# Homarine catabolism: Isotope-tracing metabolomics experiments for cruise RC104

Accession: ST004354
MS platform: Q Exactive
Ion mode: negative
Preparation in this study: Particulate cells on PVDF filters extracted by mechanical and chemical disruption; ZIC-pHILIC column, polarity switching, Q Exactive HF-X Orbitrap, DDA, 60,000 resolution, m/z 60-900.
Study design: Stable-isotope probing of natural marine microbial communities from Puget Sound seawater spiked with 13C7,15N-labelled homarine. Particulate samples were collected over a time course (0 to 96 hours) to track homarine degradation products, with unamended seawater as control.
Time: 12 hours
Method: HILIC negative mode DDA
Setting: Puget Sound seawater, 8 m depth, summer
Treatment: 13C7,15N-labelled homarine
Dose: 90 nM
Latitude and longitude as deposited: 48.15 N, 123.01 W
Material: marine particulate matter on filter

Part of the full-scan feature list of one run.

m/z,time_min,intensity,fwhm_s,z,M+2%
290.695,9.23,2.8e4,35,-,-
101.034,9.23,2.2e4,57,-,-
218.798,9.23,1.5e4,7,-,-
226.760,9.25,1.1e5,54,-,-
300.684,9.25,5.5e4,11,-,-
78.905,9.25,1.9e4,42,-,-
393.664,9.27,5.4e4,38,-,-
307.677,9.27,3.5e4,41,-,-
266.734,9.27,3.2e4,24,-,-
123.019,9.27,2.7e4,17,-,-
209.948,9.27,2.6e4,24,-,-
138.022,9.27,2.0e4,28,-,-
228.070,9.27,1.8e4,15,-,-
212.132,9.30,3.7e4,17,-,-
80.903,9.30,1.8e4,12,-,-
104.024,9.32,1.6e4,10,-,-
116.958,9.32,1.6e4,17,-,-
135.055,9.34,1.8e4,11,-,-
388.639,9.34,1.4e4,20,-,-
131.035,9.36,6.6e4,14,-,-
200.796,9.36,1.7e4,17,-,-
161.082,9.36,1.5e4,8,-,-
108.038,9.36,1.5e4,21,-,-
297.687,9.38,2.8e4,41,-,-
61.026,9.38,2.7e4,36,-,-
156.056,9.38,2.4e4,11,-,-
160.051,9.38,1.4e4,17,-,-
61.016,9.40,4.6e4,7,-,-
153.066,9.40,3.7e4,15,-,-
230.987,9.40,3.3e4,12,-,-
80.929,9.40,2.3e4,15,-,-
358.855,9.40,2.3e4,11,-,-
109.076,9.40,1.9e4,15,-,-
61.036,9.42,5.4e4,20,-,-
290.007,9.42,1.8e4,46,-,-
151.060,9.44,8.1e4,16,-,-
354.877,9.44,4.1e4,45,-,-
232.985,9.44,3.2e4,14,-,-
216.800,9.44,2.5e4,47,-,-
152.886,9.44,2.4e4,15,-,-
212.026,9.44,2.0e4,87,-,-
160.948,9.44,1.5e4,5,-,-
61.017,9.45,4.0e4,19,-,-
141.922,9.45,3.2e4,20,-,-
90.932,9.45,2.6e4,38,-,-
61.010,9.45,1.9e4,11,-,-
141.000,9.48,7.3e4,50,-,-
102.055,9.48,6.6e4,74,-,-
300.685,9.48,4.7e4,24,-,-
280.714,9.48,2.9e4,45,-,-
228.070,9.48,2.4e4,48,-,-
162.959,9.48,1.4e4,16,-,-
118.910,9.50,4.4e4,46,-,-
282.084,9.50,2.3e4,19,-,-
76.990,9.50,2.2e4,41,-,-
96.984,9.50,1.8e4,32,-,-
121.003,9.50,1.6e4,11,-,-
61.115,9.52,9.7e4,10,-,-
156.942,9.52,4.7e4,24,-,-
469.644,9.52,2.0e4,7,-,-
94.963,9.52,1.4e4,9,-,-
138.906,9.54,2.4e4,21,-,-
166.957,9.54,1.9e4,13,-,-
212.027,9.54,1.5e4,7,-,-
61.003,9.56,4.3e4,11,-,-
164.898,9.56,2.6e4,51,-,-
146.096,9.56,1.8e4,57,-,-
138.019,9.56,1.4e4,32,-,-
302.682,9.59,1.0e5,53,-,-
167.851,9.59,6.3e4,49,-,-
212.873,9.59,4.0e4,18,-,-
121.028,9.59,3.9e4,68,-,-
96.008,9.59,2.5e4,45,-,-
186.078,9.60,4.2e4,11,-,-
165.018,9.60,3.9e4,36,-,-
154.884,9.60,2.7e4,36,-,-
199.170,9.60,1.9e4,43,-,-
198.078,9.60,1.9e4,6,-,-
172.062,9.60,1.8e4,23,-,-
61.005,9.60,1.8e4,23,-,-
356.858,9.60,1.5e4,13,-,-
94.029,9.60,1.5e4,8,-,-
224.815,9.60,1.4e4,8,-,-
157.051,9.62,5.4e4,7,-,-
284.733,9.62,3.0e4,52,-,-
119.024,9.62,2.3e4,22,-,-
113.034,9.62,2.2e4,37,-,-
163.896,9.64,6.7e4,48,-,-
162.900,9.64,2.9e4,10,-,-
222.817,9.64,2.6e4,46,-,-
80.929,9.64,1.9e4,18,-,-
239.140,9.64,1.7e4,28,-,-
222.914,9.64,1.6e4,11,-,-
218.798,9.64,1.5e4,9,-,-
329.657,9.67,4.8e4,9,-,-
258.908,9.67,1.4e4,8,-,-
331.655,9.69,5.2e4,10,-,-
212.132,9.69,3.1e4,11,-,-
333.653,9.69,2.8e4,5,-,-
347.716,9.69,2.5e4,8,-,-
